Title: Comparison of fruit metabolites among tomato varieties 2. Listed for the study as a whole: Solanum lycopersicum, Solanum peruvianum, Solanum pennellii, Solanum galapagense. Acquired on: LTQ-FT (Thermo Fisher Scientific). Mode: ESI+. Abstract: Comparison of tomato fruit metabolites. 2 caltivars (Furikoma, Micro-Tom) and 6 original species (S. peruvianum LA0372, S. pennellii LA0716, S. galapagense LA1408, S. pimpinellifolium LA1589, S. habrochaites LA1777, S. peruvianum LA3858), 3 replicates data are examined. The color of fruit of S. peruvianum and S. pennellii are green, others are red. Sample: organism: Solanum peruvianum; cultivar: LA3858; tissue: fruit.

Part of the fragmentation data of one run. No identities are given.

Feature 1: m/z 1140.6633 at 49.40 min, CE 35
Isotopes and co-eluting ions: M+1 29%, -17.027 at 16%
      M/Z Abundance
===================
 1010.612         2
 1011.662         4
 1053.564         2
 1054.592         3
 1081.566        68
 1082.561       100
 1083.523         3
 1111.620         2
 1112.625         3
 1121.574        23
 1122.568        40

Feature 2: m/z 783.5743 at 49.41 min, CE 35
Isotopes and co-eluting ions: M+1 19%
      M/Z Abundance
===================
  499.232        32
  502.357        87
  503.391       100
  520.459        67
  521.255        70
  523.392        20
  553.361        66
  627.585        39
  651.513        21
  723.628        20
  737.291        21
  739.543        43
  760.429        23
  765.475        23

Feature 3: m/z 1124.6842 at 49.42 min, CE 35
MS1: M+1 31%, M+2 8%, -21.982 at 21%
      M/Z Abundance
===================
  864.527         2
  994.737         2
  995.687         7
 1038.560         5
 1065.786        24
 1066.639       100
 1067.679         3
 1096.616         4
 1105.766         5
 1106.600        27

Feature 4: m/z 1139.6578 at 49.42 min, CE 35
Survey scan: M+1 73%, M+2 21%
      M/Z Abundance
===================
 1010.554         4
 1053.459         2
 1081.536       100
 1082.586         3
 1111.612         2
 1121.566        37

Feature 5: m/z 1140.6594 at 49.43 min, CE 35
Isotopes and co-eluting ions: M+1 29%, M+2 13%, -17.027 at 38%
      M/Z Abundance
===================
 1010.458         3
 1011.506         4
 1053.623         2
 1054.759         3
 1081.569        72
 1082.582       100
 1111.675         2
 1112.628         3
 1121.564        26
 1122.564        42

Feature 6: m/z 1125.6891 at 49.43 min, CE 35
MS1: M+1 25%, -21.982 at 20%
      M/Z Abundance
===================
  995.660         4
  996.708         8
 1039.633         4
 1066.052        11
 1066.854        61
 1067.669       100
 1068.635         2
 1097.714         5
 1106.576         9
 1107.645        33

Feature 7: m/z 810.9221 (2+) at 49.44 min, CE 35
      M/Z Abundance
===================
  666.048        20
  679.827        44
  680.460        39
  722.361        14
  723.126        14
  736.359       100
  736.987        69
  788.083        32
  793.238        12
  994.504         6
 1065.457        10
 1164.517        23
 1165.504        16
 1221.490        11

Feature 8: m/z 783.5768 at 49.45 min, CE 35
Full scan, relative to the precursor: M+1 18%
      M/Z Abundance
===================
  479.933        33
  502.269       100
  503.416        38
  520.317        73
  521.189        21
  553.366        48
  559.161        17
  559.956        30
  599.505        18
  683.415        26
  684.267        34
  723.187        18
  724.234        44
  765.617        17

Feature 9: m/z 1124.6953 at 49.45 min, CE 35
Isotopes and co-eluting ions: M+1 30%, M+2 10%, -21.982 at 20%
      M/Z Abundance
===================
  864.510         2
  949.656         2
  994.694         3
  995.587         6
 1038.577         4
 1065.730        26
 1066.603       100
 1067.554         3
 1096.702         3
 1105.766         5
 1106.640        27

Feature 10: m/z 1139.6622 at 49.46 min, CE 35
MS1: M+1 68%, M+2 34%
      M/Z Abundance
===================
 1010.576         5
 1053.324         2
 1081.571       100
 1082.603         2
 1111.627         3
 1121.608        38

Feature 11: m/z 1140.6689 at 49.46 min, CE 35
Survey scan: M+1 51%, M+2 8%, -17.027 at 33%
      M/Z Abundance
===================
 1010.471         3
 1011.581         3
 1053.580         2
 1054.656         2
 1081.577        58
 1082.575       100
 1083.591         2
 1112.697         3
 1121.585        21
 1122.593        36

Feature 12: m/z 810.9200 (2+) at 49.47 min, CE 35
      M/Z Abundance
===================
  666.045        13
  679.772        31
  680.461        26
  722.616        15
  736.556       100
  737.398        12
  788.111        20
  793.148         9
  794.001         4
 1065.464         8
 1164.518        20
 1165.499         8
 1221.575         6
 1222.580         5

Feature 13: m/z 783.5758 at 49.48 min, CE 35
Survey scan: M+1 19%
      M/Z Abundance
===================
  502.340        70
  503.289       100
  520.347        72
  521.314        69
  553.279        35
  553.917        62
  559.410        77
  646.861        16
  647.888        16
  723.416        23
  724.345        33
  727.701        35
  748.802        13
  751.908        13

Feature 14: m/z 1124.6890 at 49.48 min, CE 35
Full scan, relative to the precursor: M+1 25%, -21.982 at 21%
      M/Z Abundance
===================
  995.052         4
  995.703         6
 1038.679         3
 1065.848        21
 1066.631       100
 1067.563         3
 1096.510         5
 1106.027         6
 1106.688        26

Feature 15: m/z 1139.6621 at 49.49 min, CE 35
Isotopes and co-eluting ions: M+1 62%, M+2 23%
      M/Z Abundance
===================
 1010.495         4
 1053.570         3
 1081.560       100
 1082.654         2
 1111.564         3
 1121.558        40

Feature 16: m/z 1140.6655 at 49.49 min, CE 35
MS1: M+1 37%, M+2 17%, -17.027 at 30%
      M/Z Abundance
===================
 1010.486         4
 1011.482         4
 1054.677         3
 1081.561        87
 1082.583       100
 1111.546         2
 1112.602         3
 1121.540        31
 1122.563        43

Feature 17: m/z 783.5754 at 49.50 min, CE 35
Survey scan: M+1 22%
      M/Z Abundance
===================
  475.396        18
  502.449        61
  503.531       100
  514.624        16
  520.241        48
  521.428        48
  596.772        19
  600.429        15
  654.716        30
  700.746        29
  708.982        18
  764.795        17
  765.536        36
  767.986        39

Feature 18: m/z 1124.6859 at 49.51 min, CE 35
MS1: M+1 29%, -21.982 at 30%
      M/Z Abundance
===================
  864.530         2
  994.547         3
  995.563         7
 1038.605         4
 1065.565        44
 1066.607       100
 1067.713         3
 1096.594         4
 1105.642        10
 1106.617        25

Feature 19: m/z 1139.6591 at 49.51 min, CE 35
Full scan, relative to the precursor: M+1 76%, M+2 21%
      M/Z Abundance
===================
 1010.536         4
 1053.541         3
 1081.525       100
 1082.547         2
 1111.644         3
 1121.586        38

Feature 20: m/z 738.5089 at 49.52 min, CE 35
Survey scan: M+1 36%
      M/Z Abundance
===================
  597.442       100

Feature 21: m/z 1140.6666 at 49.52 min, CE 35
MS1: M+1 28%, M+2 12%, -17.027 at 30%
      M/Z Abundance
===================
 1010.570         2
 1011.588         5
 1054.553         3
 1081.708        62
 1082.620       100
 1112.601         3
 1121.716        21
 1122.636        43

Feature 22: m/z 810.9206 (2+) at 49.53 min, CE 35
      M/Z Abundance
===================
  666.086        24
  679.796        53
  680.448        53
  722.344        15
  723.004        12
  736.322       100
  736.968        91
  788.072        30
  793.559        13
  994.422         9
 1065.478        15
 1164.502        33
 1165.495        16
 1221.486        15

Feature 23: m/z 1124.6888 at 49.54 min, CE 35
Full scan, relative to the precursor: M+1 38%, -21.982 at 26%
      M/Z Abundance
===================
  864.606         2
  994.652         2
  995.591         7
 1038.625         4
 1065.575        36
 1066.590       100
 1067.740         3
 1096.657         4
 1105.759        10
 1106.654        23

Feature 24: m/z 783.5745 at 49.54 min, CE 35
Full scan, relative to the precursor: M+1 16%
      M/Z Abundance
===================
  319.105        19
  462.682        66
  484.536        16
  502.280        60
  503.446       100
  520.194        41
  521.253        28
  527.302        36
  553.476        51
  598.516        19
  636.646        18
  642.431        18
  724.260        39
  763.509        17

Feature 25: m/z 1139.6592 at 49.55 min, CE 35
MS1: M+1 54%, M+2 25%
      M/Z Abundance
===================
 1010.503         4
 1053.617         3
 1081.560       100
 1082.590         3
 1111.592         3
 1121.542        38

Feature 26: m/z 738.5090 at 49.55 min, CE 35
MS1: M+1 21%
      M/Z Abundance
===================
  597.408       100

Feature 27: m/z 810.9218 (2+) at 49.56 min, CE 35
      M/Z Abundance
===================
  666.023        15
  680.052        56
  680.822         7
  722.606        16
  727.617         5
  736.567       100
  737.410        11
  788.059        22
  801.735         4
 1065.430         7
 1066.585         5
 1164.468        18
 1165.562        14
 1221.512        10

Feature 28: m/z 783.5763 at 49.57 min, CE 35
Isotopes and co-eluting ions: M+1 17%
      M/Z Abundance
===================
  362.202        25
  443.424        19
  499.427        20
  502.289       100
  503.348        40
  521.423        78
  550.658        25
  559.543        31
  599.248        20
  652.346        15
  691.323        26
  692.108        17
  724.078        18
  765.792        33

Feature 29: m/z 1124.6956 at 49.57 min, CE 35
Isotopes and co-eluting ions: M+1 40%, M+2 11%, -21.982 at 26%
      M/Z Abundance
===================
  995.641         8
 1038.624         3
 1066.055        25
 1066.659       100
 1067.620         6
 1096.500         4
 1106.559        31

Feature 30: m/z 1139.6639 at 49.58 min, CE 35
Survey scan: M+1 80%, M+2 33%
      M/Z Abundance
===================
 1010.411         4
 1053.634         4
 1081.533       100
 1082.702         3
 1111.687         2
 1121.566        41

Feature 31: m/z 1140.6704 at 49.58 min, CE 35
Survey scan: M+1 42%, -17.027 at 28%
      M/Z Abundance
===================
 1011.563         4
 1054.547         3
 1081.711        35
 1082.581       100
 1083.600         3
 1112.651         3
 1121.718         9
 1122.620        44

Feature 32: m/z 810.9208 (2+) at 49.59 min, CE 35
      M/Z Abundance
===================
  666.131        15
  679.991        51
  680.927         7
  722.574        14
  727.597         4
  736.582       100
  737.486         9
  788.052        19
  793.270         6
 1065.508         9
 1164.499        14
 1165.492         9
 1221.529         7
 1222.564         4

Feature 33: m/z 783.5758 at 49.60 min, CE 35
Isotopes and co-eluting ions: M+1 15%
      M/Z Abundance
===================
  467.051        11
  502.533       100
  503.452        36
  520.381        54
  521.350        67
  553.830        35
  583.523        10
  655.123        14
  723.283        33
  724.625        25
  751.893        23
  762.663        14
  763.594        12
  765.396        17

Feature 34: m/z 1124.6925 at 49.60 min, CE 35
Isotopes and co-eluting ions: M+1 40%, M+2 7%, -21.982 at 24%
      M/Z Abundance
===================
  864.506         2
  994.643         2
  995.680         8
 1038.588         4
 1065.829        15
 1066.620       100
 1067.687         3
 1096.613         4
 1106.018         3
 1106.671        26

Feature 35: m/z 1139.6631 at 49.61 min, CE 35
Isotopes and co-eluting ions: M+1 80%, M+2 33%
      M/Z Abundance
===================
 1010.612         3
 1053.543         3
 1081.492       100
 1082.559         3
 1111.637         3
 1121.563        35

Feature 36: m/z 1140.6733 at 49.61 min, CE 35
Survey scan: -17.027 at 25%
      M/Z Abundance
===================
 1010.495         3
 1011.478         4
 1054.594         3
 1081.606        65
 1082.608       100
 1083.585         2
 1112.570         3
 1121.595        25
 1122.599        41

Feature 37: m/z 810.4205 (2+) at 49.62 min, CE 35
      M/Z Abundance
===================
  666.039        14
  680.052        53
  680.885         5
  722.562        12
  736.572       100
  737.472         6
  787.919        12
  788.599         7
  793.096         8
 1065.457         6
 1164.483        18
 1165.453         8
 1221.492         8
 1222.517         5

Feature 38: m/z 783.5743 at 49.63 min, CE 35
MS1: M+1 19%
      M/Z Abundance
===================
  463.355        16
  489.359        27
  502.366        81
  503.583       100
  509.451        14
  516.566        21
  520.133        29
  520.793        13
  557.487        14
  599.530        15
  636.028        42
  642.339        26
  711.603        34
  723.653        14

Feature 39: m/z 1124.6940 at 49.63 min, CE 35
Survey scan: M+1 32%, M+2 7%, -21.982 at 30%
      M/Z Abundance
===================
  994.979         3
  995.700         6
 1038.694         4
 1065.766        15
 1066.592       100
 1067.566         4
 1096.618         4
 1106.540        29

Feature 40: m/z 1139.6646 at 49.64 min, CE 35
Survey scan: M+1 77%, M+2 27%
      M/Z Abundance
===================
 1010.523         4
 1053.550         3
 1081.554       100
 1082.586         5
 1111.565         3
 1121.616        38

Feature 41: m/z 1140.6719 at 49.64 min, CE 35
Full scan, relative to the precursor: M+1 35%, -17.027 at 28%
      M/Z Abundance
===================
 1010.554         5
 1011.574         5
 1053.542         3
 1054.667         3
 1081.563        99
 1082.605       100
 1111.559         2
 1112.652         2
 1121.618        36
 1122.581        38

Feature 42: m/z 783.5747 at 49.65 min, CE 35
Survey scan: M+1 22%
      M/Z Abundance
===================
  319.305        35
  453.418         9
  462.959         9
  488.499        10
  490.320        10
  502.199        67
  503.326       100
  520.335        46
  521.166        34
  530.915        26
  611.355        11
  724.619        14
  750.875        17
  765.526        25

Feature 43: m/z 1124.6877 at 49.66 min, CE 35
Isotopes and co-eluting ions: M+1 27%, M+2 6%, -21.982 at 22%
      M/Z Abundance
===================
  994.765         2
  995.604         7
 1038.711         4
 1065.821        24
 1066.649       100
 1067.687         2
 1096.625         4
 1105.830         5
 1106.655        26

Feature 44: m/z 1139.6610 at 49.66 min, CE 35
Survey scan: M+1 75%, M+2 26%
      M/Z Abundance
===================
 1010.526         3
 1053.641         3
 1081.559       100
 1082.658         4
 1111.530         2
 1121.597        36

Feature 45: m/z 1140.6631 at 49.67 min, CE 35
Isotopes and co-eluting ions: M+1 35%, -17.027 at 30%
      M/Z Abundance
===================
 1010.559         4
 1011.619         4
 1054.543         4
 1081.564        97
 1082.583       100
 1111.589         3
 1112.670         2
 1121.614        34
 1122.579        41

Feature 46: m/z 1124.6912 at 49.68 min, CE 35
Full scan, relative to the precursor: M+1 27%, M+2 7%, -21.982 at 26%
      M/Z Abundance
===================
  995.596         7
 1038.668         5
 1065.664        16
 1066.654       100
 1067.599         4
 1096.463         5
 1105.812         5
 1106.593        25

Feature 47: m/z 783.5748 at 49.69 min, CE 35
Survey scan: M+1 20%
      M/Z Abundance
===================
  347.285        18
  360.348        22
  395.857        18
  499.486        14
  502.290       100
  503.410        45
  520.352        65
  620.178        15
  643.541        21
  720.470        14
  721.477        14
  723.165        14
  764.544        16
  765.956        12

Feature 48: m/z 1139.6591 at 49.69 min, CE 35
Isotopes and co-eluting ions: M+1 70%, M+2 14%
      M/Z Abundance
===================
 1010.482         5
 1053.537         3
 1081.488       100
 1082.594         4
 1111.546         3
 1121.616        42

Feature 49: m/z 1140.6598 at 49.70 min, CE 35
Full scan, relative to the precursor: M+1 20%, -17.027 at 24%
      M/Z Abundance
===================
 1010.579         2
 1011.559         4
 1054.572         3
 1081.558        65
 1082.572       100
 1111.684         2
 1112.563         2
 1121.606        26
 1122.589        41

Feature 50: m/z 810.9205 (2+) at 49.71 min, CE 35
      M/Z Abundance
===================
  665.836         8
  666.613        10
  680.066        55
  722.374         8
  723.087         5
  736.547       100
  737.402        13
  788.005        17
  793.207        10
  994.377         5
 1065.449         7
 1164.494        14
 1165.540         8
 1221.549         7

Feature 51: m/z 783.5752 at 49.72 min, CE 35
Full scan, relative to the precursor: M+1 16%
      M/Z Abundance
===================
  304.255        47
  361.158        46
  478.568        60
  499.390        36
  502.236        64
  503.425        74
  520.551        41
  521.632        54
  600.576        50
  655.790        42
  717.795        51
  723.937       100
  724.737        33
  767.654        44

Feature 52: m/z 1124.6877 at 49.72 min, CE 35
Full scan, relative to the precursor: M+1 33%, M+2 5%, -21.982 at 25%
      M/Z Abundance
===================
  995.652         7
 1038.454         4
 1065.650        11
 1066.591       100
 1067.661         5
 1096.589         4
 1106.597        26

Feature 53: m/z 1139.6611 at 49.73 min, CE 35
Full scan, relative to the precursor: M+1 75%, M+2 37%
      M/Z Abundance
===================
 1010.486         4
 1053.543         3
 1081.543       100
 1111.582         3
 1121.542        38

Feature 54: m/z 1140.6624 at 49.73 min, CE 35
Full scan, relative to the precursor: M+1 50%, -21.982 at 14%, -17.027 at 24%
      M/Z Abundance
===================
 1011.616         4
 1054.659         3
 1081.712        19
 1082.599       100
 1083.593         2
 1112.667         4
 1122.518        46

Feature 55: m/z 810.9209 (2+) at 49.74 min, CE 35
      M/Z Abundance
===================
  665.844        13
  666.452        12
  679.776        47
  680.430        47
  722.338        15
  736.294       100
  736.959        85
  787.827        23
  788.453        20
  793.172        14
 1065.405        14
 1164.474        31
 1165.486        17
 1221.529        15

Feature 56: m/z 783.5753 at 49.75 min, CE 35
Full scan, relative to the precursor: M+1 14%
      M/Z Abundance
===================
  319.310        18
  448.762        15
  478.309        26
  502.539       100
  503.297        16
  520.345        31
  521.350        23
  550.904        21
  600.411        20
  642.687        16
  722.604        28
  723.398        36
  724.394        17
  758.394        17

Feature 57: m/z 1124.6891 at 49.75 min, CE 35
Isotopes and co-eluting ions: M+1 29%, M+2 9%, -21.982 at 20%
      M/Z Abundance
===================
  994.623         3
  995.637         7
 1038.692         4
 1065.660        23
 1066.643       100
 1067.620         4
 1096.715         3
 1105.904         8
 1106.686        21

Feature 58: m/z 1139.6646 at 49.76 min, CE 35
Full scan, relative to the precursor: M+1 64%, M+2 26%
      M/Z Abundance
===================
 1010.571         5
 1053.562         3
 1081.568       100
 1082.531         4
 1111.551         3
 1121.576        39

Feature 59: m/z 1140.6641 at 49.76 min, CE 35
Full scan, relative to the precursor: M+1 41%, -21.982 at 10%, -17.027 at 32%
      M/Z Abundance
===================
 1010.545         3
 1011.556         3
 1053.594         2
 1054.651         3
 1081.599        63
 1082.603       100
 1111.605         2
 1112.662         2
 1121.626        24
 1122.605        42

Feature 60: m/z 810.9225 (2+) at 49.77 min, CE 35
      M/Z Abundance
===================
  665.827        12
  666.437        12
  680.054        84
  722.379        14
  727.549         9
  736.291       100
  736.965        86
  788.131        37
  793.576        13
  994.411        10
 1065.423        10
 1164.490        30
 1165.569        15
 1221.461        17

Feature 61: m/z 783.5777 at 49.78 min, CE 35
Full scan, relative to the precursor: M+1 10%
      M/Z Abundance
===================
  345.347        13
  443.161         9
  463.339         8
  502.395       100
  503.440        50
  515.347        19
  520.233        11
  521.160        17
  551.256        16
  553.549        53
  597.406        11
  654.634        15
  723.222        14
  724.395        17

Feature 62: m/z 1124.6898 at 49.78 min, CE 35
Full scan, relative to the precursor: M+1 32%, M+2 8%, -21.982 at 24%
      M/Z Abundance
===================
  864.475         3
  994.510         2
  995.524         8
 1038.712         4
 1065.583        30
 1066.586       100
 1067.558         2
 1096.733         4
 1105.803         9
 1106.616        23

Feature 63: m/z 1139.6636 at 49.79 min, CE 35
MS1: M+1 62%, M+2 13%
      M/Z Abundance
===================
 1010.558         4
 1053.686         3
 1081.524       100
 1082.594         4
 1111.621         2
 1121.613        40

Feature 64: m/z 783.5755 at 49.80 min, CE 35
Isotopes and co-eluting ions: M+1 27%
      M/Z Abundance
===================
  495.425        36
  502.655       100
  503.541        38
  520.432        27
  521.471        42
  554.103        36
  652.353        30
  675.690        24
  685.372        93
  709.277        40
  723.576        31
  763.409        26
  765.359        49
  768.207        41

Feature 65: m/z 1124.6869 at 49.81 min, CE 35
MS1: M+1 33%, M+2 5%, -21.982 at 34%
      M/Z Abundance
===================
  864.609         2
  995.576         7
 1038.616         5
 1065.693        24
 1066.586       100
 1067.616         4
 1096.659         3
 1105.658         4
 1106.594        26

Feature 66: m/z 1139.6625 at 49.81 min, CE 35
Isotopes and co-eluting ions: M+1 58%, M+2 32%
      M/Z Abundance
===================
 1010.479         4
 1053.571         3
 1081.532       100
 1082.713         3
 1111.555         2
 1121.582        38

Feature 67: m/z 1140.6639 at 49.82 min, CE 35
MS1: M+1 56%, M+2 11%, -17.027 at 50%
      M/Z Abundance
===================
 1011.593         4
 1054.568         3
 1081.546        35
 1082.561       100
 1083.600         2
 1112.734         2
 1121.576        12
 1122.549        42

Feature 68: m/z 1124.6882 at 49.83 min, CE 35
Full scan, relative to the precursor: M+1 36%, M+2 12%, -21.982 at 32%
      M/Z Abundance
===================
  995.667         7
 1038.447         3
 1066.516       100
 1067.543         2
 1096.547         4
 1106.552        20

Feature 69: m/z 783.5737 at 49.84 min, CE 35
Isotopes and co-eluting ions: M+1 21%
      M/Z Abundance
===================
  375.186        13
  430.138        14
  489.552        26
  502.400       100
  503.464        39
  521.379        40
  551.378        26
  578.518        30
  600.536        21
  664.458        18
  693.053        23
  737.536        17
  739.634        15
  758.345        35

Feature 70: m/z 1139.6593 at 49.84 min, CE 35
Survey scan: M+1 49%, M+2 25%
      M/Z Abundance
===================
 1010.487         4
 1053.587         3
 1081.563       100
 1082.599         3
 1111.545         4
 1121.608        39

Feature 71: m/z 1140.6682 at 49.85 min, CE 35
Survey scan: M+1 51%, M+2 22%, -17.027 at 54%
      M/Z Abundance
===================
 1010.540         2
 1011.500         3
 1054.661         4
 1081.588        36
 1082.576       100
 1112.615         2
 1121.589        14
 1122.592        40

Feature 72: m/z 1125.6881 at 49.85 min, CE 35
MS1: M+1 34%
      M/Z Abundance
===================
  995.554         2
  996.613         7
 1039.626         3
 1065.780         3
 1066.581        28
 1067.603       100
 1068.569         2
 1097.635         4
 1106.768         7
 1107.647        22

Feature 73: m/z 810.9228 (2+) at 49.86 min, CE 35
      M/Z Abundance
===================
  666.014        24
  679.775        51
  680.442        48
  722.238        16
  723.077        11
  736.320        99
  736.970       100
  787.835        25
  788.544        17
  793.100        10
 1065.418        16
 1164.510        36
 1165.463        22
 1221.524        12

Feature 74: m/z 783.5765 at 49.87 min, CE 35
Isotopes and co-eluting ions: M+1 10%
      M/Z Abundance
===================
  319.175        27
  333.100        37
  452.995        12
  463.068        12
  478.416        20
  502.554        73
  503.497       100
  520.183        28
  521.253        28
  539.342        16
  599.728        12
  689.226        15
  724.617        16
  747.164        14

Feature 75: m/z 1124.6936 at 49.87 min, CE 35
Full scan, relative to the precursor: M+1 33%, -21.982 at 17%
      M/Z Abundance
===================
  864.464         3
  995.622         7
 1038.575         4
 1062.701         3
 1066.057        30
 1066.671       100
 1067.616         5
 1096.671         6
 1106.594        33

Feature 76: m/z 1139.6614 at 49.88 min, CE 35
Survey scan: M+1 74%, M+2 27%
      M/Z Abundance
===================
 1010.562         5
 1053.538         3
 1081.547       100
 1082.619         3
 1111.545         2
 1121.599        39

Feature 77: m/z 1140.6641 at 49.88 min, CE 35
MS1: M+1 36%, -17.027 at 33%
      M/Z Abundance
===================
 1010.494         3
 1011.605         3
 1053.493         2
 1054.583         3
 1081.541        71
 1082.555       100
 1083.564         3
 1111.616         2
 1112.641         2
 1121.551        28
 1122.567        44

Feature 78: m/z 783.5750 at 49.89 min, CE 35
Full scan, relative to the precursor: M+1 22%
      M/Z Abundance
===================
  478.455        31
  502.577        53
  503.431       100
  519.070        13
  520.595        20
  549.457        13
  552.659        18
  553.744        21
  590.910        25
  599.638        17
  660.151        13
  685.769        24
  760.015        35
  765.197        22

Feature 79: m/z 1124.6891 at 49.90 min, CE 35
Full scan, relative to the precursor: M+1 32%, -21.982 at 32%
      M/Z Abundance
===================
  995.660         8
 1038.796         4
 1065.726        18
 1066.601       100
 1067.686         5
 1096.688         4
 1106.049         4
 1106.706        22

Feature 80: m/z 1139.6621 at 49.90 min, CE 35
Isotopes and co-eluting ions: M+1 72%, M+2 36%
      M/Z Abundance
===================
 1010.511         4
 1053.625         3
 1081.552       100
 1082.652         3
 1111.500         2
 1121.571        36

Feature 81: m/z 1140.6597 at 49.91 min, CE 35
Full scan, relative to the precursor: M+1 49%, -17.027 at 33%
      M/Z Abundance
===================
 1010.448         4
 1011.469         4
 1054.584         3
 1081.573        67
 1082.549       100
 1111.496         3
 1112.495         2
 1121.556        25
 1122.542        42

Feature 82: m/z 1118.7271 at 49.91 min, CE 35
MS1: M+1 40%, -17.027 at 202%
      M/Z Abundance
===================
  600.354        36
  615.492        39
  666.298        40
  736.303        61
  760.481        68
  783.163        24
  818.598       100
  850.610        27
  862.144        85
  896.857        24
  977.397        76
 1054.637        73
 1060.688        49
 1100.681        73

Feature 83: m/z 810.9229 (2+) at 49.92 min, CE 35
      M/Z Abundance
===================
  665.991        11
  679.801        29
  680.492        25
  722.648        14
  727.792         5
  736.589       100
  737.453         8
  787.988        15
  793.121         7
 1065.474         8
 1164.451        21
 1165.561         9
 1221.522         8
 1222.560         6

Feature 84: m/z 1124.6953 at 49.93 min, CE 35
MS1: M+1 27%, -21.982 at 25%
      M/Z Abundance
===================
  994.733         3
  995.640         7
 1038.735         4
 1065.696        23
 1066.599       100
 1067.700         3
 1096.690         4
 1106.094         9
 1106.708        19

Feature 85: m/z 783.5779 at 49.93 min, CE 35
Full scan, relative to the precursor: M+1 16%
      M/Z Abundance
===================
  319.302        41
  478.436        35
  502.347       100
  503.284        59
  520.541        42
  521.508        14
  553.555        15
  559.541        13
  594.115        18
  619.509        16
  655.080        22
  671.280        21
  708.347        29
  723.337        43

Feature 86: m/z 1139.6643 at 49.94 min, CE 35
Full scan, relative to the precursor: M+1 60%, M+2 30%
      M/Z Abundance
===================
 1010.495         4
 1053.742         3
 1081.544       100
 1082.589         3
 1111.541         3
 1121.542        39

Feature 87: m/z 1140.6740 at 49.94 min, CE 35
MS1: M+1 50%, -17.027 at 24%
      M/Z Abundance
===================
 1010.470         3
 1011.492         3
 1054.711         3
 1081.555        63
 1082.558       100
 1083.597         2
 1112.568         3
 1121.545        23
 1122.561        42

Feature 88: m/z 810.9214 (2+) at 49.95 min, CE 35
      M/Z Abundance
===================
  665.988        14
  679.833        30
  680.464        30
  722.570        13
  727.653         4
  736.024         3
  736.642       100
  788.100        17
  793.159         8
 1065.480         9
 1066.416         4
 1164.500        16
 1165.543        10
 1221.541         5

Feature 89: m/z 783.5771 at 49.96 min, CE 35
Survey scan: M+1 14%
      M/Z Abundance
===================
  319.316        34
  421.888        29
  457.188        20
  478.489        21
  502.339       100
  503.295        72
  520.420        19
  521.308        23
  553.751        42
  643.405        19
  671.359        21
  722.998        31
  724.329        46
  725.348        23

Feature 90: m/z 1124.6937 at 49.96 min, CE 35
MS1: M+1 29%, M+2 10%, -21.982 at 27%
      M/Z Abundance
===================
  994.557         3
  995.585         7
 1038.672         4
 1065.725        46
 1066.648       100
 1067.671         4
 1096.685         3
 1105.770         9
 1106.637        24

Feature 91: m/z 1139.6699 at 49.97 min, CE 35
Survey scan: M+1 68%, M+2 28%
      M/Z Abundance
===================
 1010.621         3
 1053.504         3
 1081.544       100
 1082.661         3
 1111.621         3
 1121.567        38
